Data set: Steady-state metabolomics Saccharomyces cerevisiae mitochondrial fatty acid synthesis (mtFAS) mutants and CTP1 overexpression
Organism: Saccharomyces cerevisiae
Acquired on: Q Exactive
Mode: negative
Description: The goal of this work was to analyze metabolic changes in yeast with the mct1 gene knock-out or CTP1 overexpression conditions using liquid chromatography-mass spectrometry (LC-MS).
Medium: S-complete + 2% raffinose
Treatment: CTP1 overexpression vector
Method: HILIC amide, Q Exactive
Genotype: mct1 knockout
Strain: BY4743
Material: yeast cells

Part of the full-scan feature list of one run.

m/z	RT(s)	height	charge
170.047	92	8.1e6	-
141.021	92	7.1e6	-
117.021	92	6.7e6	-
158.036	92	6.3e6	-
104.026	92	5.4e6	-
185.047	92	5.3e6	-
195.068	92	5.2e6	-
108.021	92	5.0e6	-
118.005	92	4.8e6	-
146.056	92	4.5e6	-
132.021	92	4.4e6	-
106.037	92	4.2e6	-
158.055	92	4.0e6	-
145.016	92	3.5e6	-
171.031	92	3.2e6	-
235.074	92	3.2e6	-
253.084	92	3.2e6	-
213.078	92	3.1e6	-
242.105	92	3.0e6	-
119.045	92	3.0e6	-
134.060	92	4.7e6	-
222.079	92	4.4e6	-
238.085	92	4.2e6	-
266.116	92	4.0e6	-
229.084	92	3.2e6	-
134.895	92	4.5e6	-
653.302	92	1.1e7	-
485.279	92	8.1e6	1
288.114	94	9.6e6	-
302.129	94	7.7e6	-
529.305	94	5.9e6	1
281.143	94	3.7e6	1
347.115	94	3.6e6	-
291.200	94	3.0e6	-
307.158	94	6.8e6	1
277.184	94	3.6e6	-
341.179	94	3.5e6	1
573.332	94	3.3e6	1
355.195	94	3.6e6	1
108.021	94	4.9e6	-
146.036	95	1.8e7	1
173.047	95	1.1e7	1
169.052	95	9.6e6	1
120.021	95	9.6e6	-
161.047	95	9.3e6	-
147.031	95	8.9e6	-
149.047	95	8.6e6	-
159.031	95	8.1e6	-
141.021	95	7.6e6	-
170.047	95	7.2e6	-
117.021	95	6.7e6	-
82.030	95	6.3e6	-
188.058	95	6.2e6	-
174.079	95	6.1e6	-
130.046	95	5.1e6	-
104.026	95	4.6e6	-
118.005	95	4.2e6	-
144.044	95	4.0e6	-
132.021	95	3.8e6	-
144.020	95	3.5e6	-
124.015	95	3.5e6	-
204.089	95	3.3e6	-
171.031	95	3.2e6	-
111.020	95	3.1e6	-
126.905	95	1.7e7	-
112.986	95	4.2e6	-
81.046	95	4.1e6	-
288.114	97	7.4e6	-
401.233	97	3.5e6	-
158.047	98	8.7e6	-
82.030	98	7.7e6	-
147.068	99	1.9e7	1
148.052	99	1.9e7	1
198.079	99	1.8e7	1
105.046	99	1.8e7	-
92.026	99	1.7e7	-
163.063	99	1.6e7	1
122.036	99	1.6e7	1
146.036	99	1.6e7	1
89.015	99	1.6e7	1
213.089	99	1.5e7	1
225.089	99	1.5e7	1
155.037	99	1.4e7	1
183.068	99	1.4e7	1
136.052	99	1.3e7	-
210.079	99	1.3e7	1
156.057	99	1.2e7	1
196.063	99	1.2e7	-
175.063	99	1.2e7	-
107.025	99	1.2e7	-
173.047	99	1.1e7	-
93.010	99	1.0e7	-
150.067	99	1.0e7	-
187.063	99	1.0e7	-
119.025	99	1.0e7	-
169.052	99	9.6e6	1
120.021	99	9.3e6	-
200.094	99	9.1e6	-
149.047	99	9.1e6	-
162.067	99	8.9e6	-
161.047	99	8.9e6	-
160.052	99	8.9e6	1
147.031	99	8.9e6	-
182.047	99	8.8e6	1
211.074	99	8.5e6	1
143.036	99	8.5e6	-
115.030	99	8.0e6	-
159.031	99	8.0e6	-
189.078	99	7.6e6	1
95.025	99	7.4e6	-
177.078	99	7.3e6	-
252.100	99	7.3e6	1
170.047	99	7.1e6	-
214.073	99	6.9e6	1
202.074	99	6.8e6	-
117.021	99	6.1e6	-
223.074	99	6.1e6	-
174.079	99	6.0e6	-
108.021	99	5.9e6	-
141.021	99	5.7e6	-
158.036	99	5.6e6	-
188.058	99	5.5e6	-
104.026	99	5.4e6	-
181.052	99	5.3e6	-
199.074	99	5.1e6	-
200.058	99	5.1e6	-
201.078	99	5.1e6	-
224.094	99	5.0e6	-
81.046	99	5.0e6	-
130.046	99	4.8e6	-
205.073	99	4.7e6	-
228.089	99	4.7e6	-
199.063	99	4.6e6	-
190.074	99	4.6e6	-
164.047	99	4.2e6	-
222.079	99	4.2e6	-
144.044	99	4.2e6	-
195.068	99	4.1e6	-
241.084	99	4.1e6	-
106.045	99	4.1e6	-
172.052	99	4.0e6	-
208.063	99	4.0e6	-
144.021	99	4.0e6	-
185.047	99	4.0e6	-
251.105	99	3.9e6	-
160.063	99	3.9e6	-
148.063	99	3.8e6	-
212.058	99	3.7e6	-
79.030	99	3.7e6	-
118.005	99	3.7e6	-
150.031	99	3.6e6	-
229.084	99	3.6e6	-
204.089	99	3.6e6	-
249.089	99	3.5e6	-
170.073	99	3.5e6	-
201.089	99	3.5e6	-
99.020	99	3.3e6	-
146.047	99	3.3e6	-
184.063	99	1.2e7	1
237.089	99	1.1e7	1
212.094	99	7.7e6	1
216.089	99	6.7e6	-
239.105	99	6.1e6	-
264.100	99	4.8e6	-
162.079	99	4.7e6	-
187.074	99	4.3e6	-
135.068	99	4.0e6	-
243.100	99	3.9e6	-
238.085	99	3.7e6	-
138.068	99	3.7e6	-
226.073	99	3.7e6	-
135.031	99	3.6e6	-
203.094	99	3.4e6	-
250.085	99	3.4e6	-
191.094	99	3.3e6	-
278.116	99	3.3e6	-
253.084	99	3.1e6	-
162.031	99	3.0e6	-
289.110	100	1.6e7	-
275.094	100	1.1e7	-
134.895	100	4.1e6	-
106.045	100	3.6e6	-
241.996	102	4.8e6	-
915.600	102	4.4e6	1
252.100	102	7.0e6	-
227.105	102	5.8e6	-
266.116	102	4.7e6	-
264.100	102	4.5e6	-
238.085	102	3.8e6	-
249.089	102	3.5e6	-
222.079	102	3.3e6	-
243.100	102	3.3e6	-
278.116	102	3.3e6	-
230.105	102	3.2e6	-
253.121	102	3.1e6	-
253.084	102	3.0e6	-
155.037	103	1.3e7	-
237.089	103	1.0e7	-
143.036	103	9.5e6	-
147.031	103	9.0e6	-
170.047	103	7.6e6	-
117.021	103	6.3e6	-
141.021	103	6.2e6	-
82.030	103	5.7e6	-
108.021	103	5.5e6	-
144.044	103	4.6e6	-
146.056	103	4.1e6	-
197.058	103	3.6e6	-
124.015	103	3.5e6	-
208.063	103	3.4e6	-
447.134	103	8.3e6	1
681.296	103	6.7e6	1
148.063	103	3.6e6	-
269.131	103	3.6e6	-
279.111	103	3.1e6	-
82.030	104	4.4e6	-
141.021	104	6.6e6	-
108.021	104	4.8e6	-
132.021	104	4.1e6	-
121.028	104	4.1e6	-
697.291	104	3.5e6	1
297.126	104	1.9e7	1
678.297	104	1.7e7	1
431.139	104	1.5e7	1
199.007	104	8.2e6	1
239.121	104	4.3e6	-
223.028	105	1.0e7	-
299.026	105	5.1e6	-
226.830	105	3.9e6	-
134.895	105	9.7e6	-
252.100	105	8.4e6	-
124.992	105	6.7e6	-
238.085	105	3.5e6	-
291.160	106	1.0e7	1
291.196	106	6.8e6	1
116.026	106	1.7e7	-
106.045	106	6.9e6	-
104.026	106	4.1e6	-
130.046	106	3.9e6	-
146.036	107	1.3e7	-
155.037	107	1.1e7	-
184.063	107	1.0e7	-
120.021	107	8.5e6	-
147.031	107	8.4e6	-
237.089	107	8.3e6	-
143.036	107	7.6e6	-
158.047	107	7.6e6	-
182.047	107	7.2e6	-
159.031	107	6.8e6	-
214.073	107	6.4e6	-
170.047	107	6.4e6	-
141.021	107	5.8e6	-
117.021	107	4.4e6	-
200.058	107	4.2e6	-
181.052	107	4.1e6	-
146.056	107	3.6e6	-
243.100	107	3.5e6	-
144.044	107	3.4e6	-
121.028	107	3.3e6	-
195.068	107	3.2e6	-
82.030	107	5.0e6	-
447.064	107	4.1e6	1
277.144	107	1.3e7	1
373.045	107	9.9e6	1
221.155	107	6.7e6	-
233.155	107	5.8e6	1
225.008	107	4.1e6	-
247.170	107	3.7e6	-
507.031	107	3.3e6	-
313.217	108	8.4e6	-
331.228	108	4.8e6	-
143.037	108	7.8e6	-
170.047	108	6.9e6	-
188.058	108	5.5e6	-
106.046	108	5.4e6	-
108.021	108	5.3e6	-
144.044	108	3.5e6	-
146.036	108	1.4e7	-
155.037	108	1.2e7	-
89.015	108	1.1e7	-
119.025	108	7.8e6	-
159.031	108	6.7e6	-
147.031	108	6.3e6	-
134.073	108	5.6e6	-
200.058	108	4.7e6	-
117.021	108	4.1e6	-
132.021	108	3.4e6	-
158.055	108	3.1e6	-
136.892	108	9.0e6	-
91.022	108	4.6e6	-
533.080	109	6.7e6	-
202.074	109	8.0e6	-
211.074	109	7.5e6	-
182.047	109	7.1e6	-
223.074	109	5.7e6	-
239.105	109	4.7e6	-
141.021	109	4.1e6	-
238.085	109	3.4e6	-
172.071	109	3.2e6	-
222.079	109	3.1e6	-
433.155	110	1.8e7	1
267.233	110	1.1e7	1
695.452	110	1.0e7	1
279.233	110	1.0e7	-
248.080	110	1.0e7	2
375.248	110	7.8e6	-
82.030	110	6.7e6	-
124.992	110	1.1e7	-
126.905	110	8.8e6	-
136.892	110	8.8e6	-
318.255	110	5.8e6	-
292.228	110	3.5e6	-
135.971	110	3.3e6	-
110.976	110	3.1e6	-
417.322	111	5.2e6	-
279.123	111	6.6e6	-
628.469	111	5.1e6	1
211.134	111	4.5e6	-
413.124	111	3.2e6	-
267.196	111	1.2e7	1
341.269	111	1.0e7	1
171.103	111	6.8e6	-
251.201	111	5.0e6	-
285.207	112	1.0e7	1
283.191	112	8.6e6	-
239.060	112	7.3e6	-
389.291	112	3.0e6	-
435.252	112	5.4e6	-
239.202	112	1.5e7	-
241.217	112	7.7e6	-
340.228	112	6.6e6	1
74.160	112	4.7e6	-
513.122	113	1.3e7	-
653.301	113	4.6e6	-
683.416	113	4.1e6	1
593.130	113	4.9e6	1
727.443	113	4.4e6	1
641.406	113	5.8e6	-
82.030	113	3.6e6	-
445.186	113	3.5e6	-
449.173	114	1.1e7	1
199.007	114	5.7e6	-
337.169	114	5.0e6	-
249.150	114	4.7e6	-
433.012	114	3.2e6	-
271.228	114	1.3e7	1
231.175	114	3.1e6	-
134.895	114	1.1e7	-
171.012	114	4.4e6	-
213.186	114	4.2e6	-
460.206	115	1.3e7	-
335.152	115	7.6e6	2
639.405	115	3.5e6	-
182.047	115	6.4e6	-
159.031	115	5.6e6	-
432.288	115	1.5e7	1
549.075	115	1.5e7	1
513.122	115	1.2e7	1
421.155	115	7.2e6	1
393.195	115	6.8e6	1
82.030	115	6.6e6	-
365.200	115	6.2e6	-
395.211	115	5.2e6	-
323.153	115	4.8e6	-
117.021	115	4.6e6	-
99.020	115	4.1e6	-
547.059	115	4.1e6	-
671.312	115	4.0e6	-
448.174	115	3.8e6	-
353.180	115	3.2e6	-
273.082	116	4.9e6	-
147.032	116	7.9e6	-
223.074	116	4.6e6	-
146.047	116	3.3e6	-
431.184	116	1.2e7	1
341.152	116	9.6e6	1
355.168	116	8.8e6	1
433.317	116	7.2e6	1
295.228	116	6.5e6	1
613.374	116	5.4e6	1
261.067	116	4.8e6	-
275.079	116	3.2e6	-
82.030	117	5.8e6	-
134.060	117	3.6e6	-
89.015	117	9.7e6	-
143.037	117	6.1e6	-
141.021	117	3.5e6	-
130.046	117	3.3e6	-
155.037	118	9.4e6	-
221.155	118	1.3e7	1
395.244	118	1.4e7	1
282.104	118	1.4e7	1
403.189	118	8.0e6	1
326.093	118	5.9e6	1
244.200	118	5.6e6	-
129.056	118	4.0e6	-
358.993	118	3.6e6	1
301.265	118	3.1e6	-
136.052	119	9.0e6	-
147.031	119	7.1e6	-
